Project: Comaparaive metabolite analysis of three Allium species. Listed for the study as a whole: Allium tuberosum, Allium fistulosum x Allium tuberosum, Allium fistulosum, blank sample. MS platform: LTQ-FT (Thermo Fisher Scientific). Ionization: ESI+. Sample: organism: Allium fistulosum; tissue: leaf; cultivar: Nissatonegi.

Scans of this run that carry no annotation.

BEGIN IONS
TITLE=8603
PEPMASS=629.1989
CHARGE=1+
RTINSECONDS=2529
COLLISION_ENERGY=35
371.9691 100
371.0295 70
593.7183 49
611.1917 47
356.1108 41
549.3184 39
223.0795 39
610.4690 38
355.0734 29
445.1884 26
593.0893 24
224.1528 24
445.9385 24
416.1652 23
585.5274 21
582.8613 21
207.1691 20
429.8429 14
548.0471 13
433.6719 13
540.9739 11
443.0273 11
539.0894 11
492.2726 11
358.2561 11
267.1426 11
541.9500 10
208.0259 10
END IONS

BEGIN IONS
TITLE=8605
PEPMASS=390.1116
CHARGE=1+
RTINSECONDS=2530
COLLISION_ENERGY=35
308.0646 100
372.3452 75
371.4243 46
376.0931 39
251.3086 38
375.0952 35
380.6790 33
164.1968 33
358.3417 28
321.8486 26
343.9791 24
353.3515 20
374.0150 19
291.9134 17
334.0698 16
331.0098 15
271.1111 14
165.1140 13
333.1308 13
363.1161 13
354.4001 12
290.2835 11
313.3878 11
346.2108 10
330.1088 10
219.9401 9
138.1592 9
318.2553 9
END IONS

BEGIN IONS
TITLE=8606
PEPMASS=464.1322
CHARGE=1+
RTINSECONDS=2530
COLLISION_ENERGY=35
209.1429 100
445.7298 76
194.9814 64
383.1887 48
208.1702 30
281.1357 20
448.8244 20
428.2609 18
193.0561 18
194.1157 17
397.4831 15
417.9268 15
226.9698 14
379.0086 13
207.1469 13
406.3732 12
225.9861 12
316.2076 11
421.6629 11
410.1042 9
427.0522 9
420.2336 9
435.0069 9
196.0217 9
209.8355 9
390.0383 8
450.2311 8
213.1678 8
END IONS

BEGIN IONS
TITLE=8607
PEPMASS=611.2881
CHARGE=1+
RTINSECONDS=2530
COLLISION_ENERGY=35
449.1918 100
398.2296 98
448.1715 42
397.2286 42
578.2272 30
399.2792 18
450.1985 18
195.0886 14
437.1845 13
366.2139 10
369.1729 9
579.2399 7
436.3312 6
365.2053 6
236.1448 5
368.1476 5
196.1919 5
237.1784 4
593.2523 4
367.2934 4
435.4262 3
592.2574 3
174.1370 3
337.2429 2
438.2468 2
END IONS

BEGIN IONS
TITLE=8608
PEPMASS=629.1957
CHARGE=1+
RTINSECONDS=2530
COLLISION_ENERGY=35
371.9918 100
355.1495 92
371.0312 89
610.1431 89
611.3481 88
593.7462 79
356.1014 68
549.4689 62
446.0463 56
223.0653 37
583.0787 32
548.6799 27
208.0891 25
613.1172 24
445.1855 24
605.2959 24
614.8906 23
416.0688 22
584.5652 21
592.8297 19
207.1508 19
415.2789 18
596.5135 18
191.2310 17
578.3865 17
363.0368 16
341.1568 16
547.2192 15
END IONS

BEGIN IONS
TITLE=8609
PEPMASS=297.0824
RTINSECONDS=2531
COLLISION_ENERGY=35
281.0392 100
END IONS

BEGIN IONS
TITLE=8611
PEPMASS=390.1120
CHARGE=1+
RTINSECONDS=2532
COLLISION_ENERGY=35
308.0469 100
372.3727 34
371.3999 29
375.0536 24
164.1296 19
297.8240 16
332.2343 13
344.3694 13
360.1374 12
164.9677 12
376.1716 11
286.9730 10
373.0954 9
212.0258 8
313.2471 7
368.2958 7
264.0511 6
248.0264 6
386.9701 6
325.3384 5
260.2195 5
348.3189 5
345.9150 5
348.9915 5
322.2405 5
374.1277 4
345.1259 4
331.2469 4
END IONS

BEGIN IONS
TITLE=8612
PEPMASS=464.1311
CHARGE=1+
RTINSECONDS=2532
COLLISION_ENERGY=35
195.0257 100
445.4224 82
209.0732 78
446.2487 42
193.0946 38
211.0261 25
448.8169 24
208.0189 22
194.0467 21
447.3283 21
418.0893 18
196.1560 16
417.3053 16
207.1465 15
422.4092 15
449.8692 15
179.0409 14
434.2060 13
428.3886 12
419.7501 11
210.1585 10
338.3351 10
371.7841 10
420.6579 10
287.8963 10
427.4230 9
314.0033 9
423.1936 9
END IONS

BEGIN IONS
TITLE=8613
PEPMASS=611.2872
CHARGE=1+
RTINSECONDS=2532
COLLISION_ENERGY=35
398.2903 100
449.2653 97
397.3250 51
448.2145 46
578.2818 34
450.3555 19
195.1296 16
399.3803 16
437.1721 14
366.2276 11
369.2807 9
579.3441 8
436.2617 7
196.1633 6
365.2253 6
236.1476 6
592.2581 5
368.2184 5
593.3408 5
237.2523 4
367.2026 3
435.3081 3
174.1485 3
224.1465 2
414.2896 2
337.2945 2
END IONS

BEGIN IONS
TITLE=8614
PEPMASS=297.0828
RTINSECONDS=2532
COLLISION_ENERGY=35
281.0656 100
287.6856 2
END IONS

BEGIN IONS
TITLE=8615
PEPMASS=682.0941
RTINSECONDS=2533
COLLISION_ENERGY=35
441.9540 100
426.9360 40
664.0197 25
516.0184 19
411.0549 3
END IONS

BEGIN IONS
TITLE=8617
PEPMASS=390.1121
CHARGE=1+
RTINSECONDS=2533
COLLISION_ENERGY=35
297.9056 100
308.0691 62
372.2206 53
321.9953 24
296.9481 21
282.0183 18
371.3503 16
344.1626 12
349.0101 10
380.7819 10
165.0002 9
362.2198 9
276.3268 8
263.0082 7
262.1483 7
167.9726 6
137.1126 6
251.1250 6
299.7223 5
194.1103 5
334.0176 5
358.6548 4
269.3354 4
223.0793 4
151.1108 4
223.8237 4
315.9490 4
357.3872 4
END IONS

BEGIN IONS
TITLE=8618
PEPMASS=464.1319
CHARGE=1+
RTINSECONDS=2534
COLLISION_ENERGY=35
195.1051 100
209.1516 64
445.5001 56
446.1626 37
302.2944 30
423.2799 23
440.7383 22
446.7838 22
210.9795 19
210.0092 18
208.2505 18
290.2320 17
194.0879 17
448.8933 16
325.7461 16
193.1040 15
235.0316 15
441.8790 14
428.0200 13
285.7159 12
288.2579 12
427.2224 11
196.0660 11
275.8490 10
420.2000 10
226.9991 10
237.2889 9
198.2368 9
END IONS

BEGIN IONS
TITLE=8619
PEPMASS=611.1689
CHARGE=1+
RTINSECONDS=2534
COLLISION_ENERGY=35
449.2280 100
398.2653 91
397.2702 46
448.1870 39
578.2794 27
450.2418 19
399.3393 16
195.1098 13
366.3588 11
369.2610 9
437.1951 8
436.2742 7
579.3424 7
236.2450 7
196.1107 6
237.2207 6
368.2736 5
365.2186 5
592.2929 5
367.3677 3
435.2140 3
593.3065 3
381.2568 2
349.3136 2
174.1599 2
434.1864 2
336.3295 2
END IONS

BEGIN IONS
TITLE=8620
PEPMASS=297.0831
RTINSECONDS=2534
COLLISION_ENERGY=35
281.0807 100
287.6519 2
250.5947 2
END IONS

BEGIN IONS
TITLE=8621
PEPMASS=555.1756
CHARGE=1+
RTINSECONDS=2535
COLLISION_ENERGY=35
542.6998 100
548.3398 80
538.2530 76
536.3597 47
534.7493 46
511.3111 43
512.0910 38
474.9763 35
539.4807 35
474.0074 29
537.2379 23
543.3364 23
434.0037 23
533.4351 23
469.2220 21
460.9845 20
316.3004 20
426.8670 19
523.1387 18
531.0410 18
540.5878 17
455.3821 16
490.4930 16
468.4496 16
273.0588 16
515.2806 15
505.0202 15
528.9784 14
END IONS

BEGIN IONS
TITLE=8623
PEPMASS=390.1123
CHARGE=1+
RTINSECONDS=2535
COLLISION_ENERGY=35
372.1305 100
307.9304 100
322.1550 39
371.2791 37
349.0843 36
380.7278 28
313.2373 28
297.8393 28
375.1387 22
165.0792 21
352.0239 20
344.1491 19
372.7334 18
387.3879 17
347.2189 17
278.1264 16
359.1449 14
375.9939 14
362.3613 13
325.1483 13
286.2775 13
354.3141 13
337.2323 12
237.2242 11
204.0316 11
334.9668 11
143.1625 10
346.2496 9
END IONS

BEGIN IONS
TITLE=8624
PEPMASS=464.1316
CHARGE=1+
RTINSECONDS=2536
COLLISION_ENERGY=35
195.0909 100
446.2577 91
445.4018 68
209.2278 67
211.0355 36
382.8382 34
449.0388 34
422.9041 34
441.2662 26
193.0365 24
428.1354 22
418.1246 14
287.1143 14
410.7297 13
235.2456 13
436.3126 12
447.0974 12
310.6690 11
406.9585 11
280.7254 11
337.3438 10
267.2520 10
456.4832 9
209.9599 9
404.9969 9
420.1758 9
421.6559 8
415.3764 8
END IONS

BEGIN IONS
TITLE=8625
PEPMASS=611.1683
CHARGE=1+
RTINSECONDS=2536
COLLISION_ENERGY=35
398.2330 100
449.2206 92
448.1888 38
397.2356 36
578.2553 31
450.2943 14
399.1560 13
437.2248 13
366.2471 11
195.0875 10
436.2816 7
369.1755 6
368.2358 6
365.2408 5
579.3739 5
196.2212 5
593.2582 5
236.2395 4
237.2725 4
224.1002 3
581.1053 3
592.2142 3
367.2650 2
435.2087 2
577.1815 2
END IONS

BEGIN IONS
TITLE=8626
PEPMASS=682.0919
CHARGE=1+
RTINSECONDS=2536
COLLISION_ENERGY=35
441.9223 100
426.9623 42
664.0294 24
515.9998 21
410.9906 3
665.9294 2
END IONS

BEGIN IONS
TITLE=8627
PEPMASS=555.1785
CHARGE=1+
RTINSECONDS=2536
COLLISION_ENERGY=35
537.0189 100
538.3107 87
542.9736 67
534.5584 58
475.0103 57
548.8857 55
508.9689 43
469.0540 42
495.4784 37
519.2691 35
457.7455 32
535.3596 29
407.3624 28
533.7540 27
491.0594 26
536.3355 26
503.4811 26
539.4243 20
449.6822 19
482.2414 18
524.6195 17
537.6495 17
540.1442 16
485.4026 16
511.5134 16
510.7408 15
332.9111 15
480.9367 15
END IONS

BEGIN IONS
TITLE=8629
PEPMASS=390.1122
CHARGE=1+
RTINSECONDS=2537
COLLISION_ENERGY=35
308.0291 100
372.4484 43
165.0805 20
251.2636 20
322.2586 15
349.0043 14
375.1749 14
297.0541 13
270.1118 12
354.2136 11
357.1508 10
375.9656 9
332.3716 9
137.0927 8
233.1632 8
135.0741 8
346.0225 8
298.1614 7
153.1644 7
327.0582 7
235.2022 6
347.9301 6
358.2251 6
237.2960 6
334.9870 5
219.1092 5
279.2969 5
369.4421 5
END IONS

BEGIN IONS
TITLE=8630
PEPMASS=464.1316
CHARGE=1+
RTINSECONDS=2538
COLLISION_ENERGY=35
195.1399 100
445.4318 87
209.0555 73
208.2288 58
446.3127 34
193.1395 33
456.1687 24
196.0863 24
194.1141 23
432.3695 22
455.2486 19
253.3177 18
379.0003 18
211.0723 17
423.1462 17
420.0388 15
210.1580 14
405.9980 12
419.3183 11
207.1097 11
417.9878 11
226.9363 11
324.2136 10
414.3656 10
361.3609 9
337.0898 9
288.2065 8
390.0944 7
END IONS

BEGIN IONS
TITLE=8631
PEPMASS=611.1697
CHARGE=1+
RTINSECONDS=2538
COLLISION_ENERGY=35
449.2112 100
398.2804 95
397.3291 42
448.2359 40
578.2731 31
450.2838 18
399.2432 14
195.1190 13
437.2569 12
369.2961 11
366.2454 10
436.2482 8
579.3378 8
196.1965 7
236.1195 6
365.2551 6
593.2940 6
368.3094 6
592.2575 5
367.3206 3
237.1865 3
337.2205 3
438.2540 2
435.0645 2
192.2055 2
END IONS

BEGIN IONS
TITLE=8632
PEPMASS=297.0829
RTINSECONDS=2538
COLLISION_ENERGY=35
281.0484 100
END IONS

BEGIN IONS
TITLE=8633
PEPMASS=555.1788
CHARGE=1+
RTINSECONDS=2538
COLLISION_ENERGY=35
542.7403 100
538.4962 96
467.2812 75
458.0443 74
537.6829 73
536.6188 71
548.3260 60
531.2460 47
539.9848 45
407.1223 40
528.9401 35
543.4855 33
526.2217 33
535.6835 32
509.2013 31
499.5079 30
513.2409 30
523.1619 28
534.4705 28
469.5614 24
458.8457 23
452.3707 23
314.2748 21
489.4742 20
338.3977 20
443.9694 19
519.3597 18
481.9481 18
END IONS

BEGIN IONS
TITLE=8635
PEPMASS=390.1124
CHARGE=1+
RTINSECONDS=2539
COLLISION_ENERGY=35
298.0243 100
308.0179 46
297.1372 39
372.2127 26
281.2083 15
322.1201 15
149.1373 12
341.2912 10
251.1420 9
282.2048 8
167.0517 6
164.1078 6
223.1746 5
331.4127 4
343.3710 4
300.1516 4
344.0615 4
354.4339 4
358.2467 4
299.1685 4
353.2357 3
381.2884 3
376.6863 3
224.1758 3
303.3785 3
375.0221 3
346.1074 3
373.2469 3
END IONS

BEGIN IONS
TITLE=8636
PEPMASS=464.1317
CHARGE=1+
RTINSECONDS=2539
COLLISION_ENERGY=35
195.1146 100
446.2446 85
194.0382 69
445.3546 62
209.1533 49
208.2111 44
193.0759 35
455.4352 34
432.0368 21
211.0744 21
423.1958 21
407.9772 18
448.3646 17
449.0486 16
209.9442 15
400.3198 14
422.4616 13
370.8041 13
436.2794 13
305.2996 13
385.4683 13
372.1555 12
377.2766 11
206.8901 11
212.0417 10
252.9776 9
350.1673 9
324.8067 9
END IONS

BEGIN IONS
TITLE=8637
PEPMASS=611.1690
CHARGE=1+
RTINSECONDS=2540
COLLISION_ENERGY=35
398.2617 100
449.2244 93
397.3190 42
448.2250 41
578.2905 31
437.1937 15
450.3275 14
399.3332 12
195.1784 11
366.2607 11
368.3787 8
369.3073 8
436.1985 7
365.2747 6
236.1429 6
579.3323 5
593.3558 4
337.2410 4
592.3327 3
237.1127 3
435.2996 3
367.4479 3
224.1872 2
381.3777 2
END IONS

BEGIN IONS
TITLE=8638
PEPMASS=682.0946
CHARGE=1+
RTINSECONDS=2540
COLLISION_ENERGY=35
441.8958 100
427.0096 40
663.9686 23
515.9911 18
410.9948 3
665.7552 2
END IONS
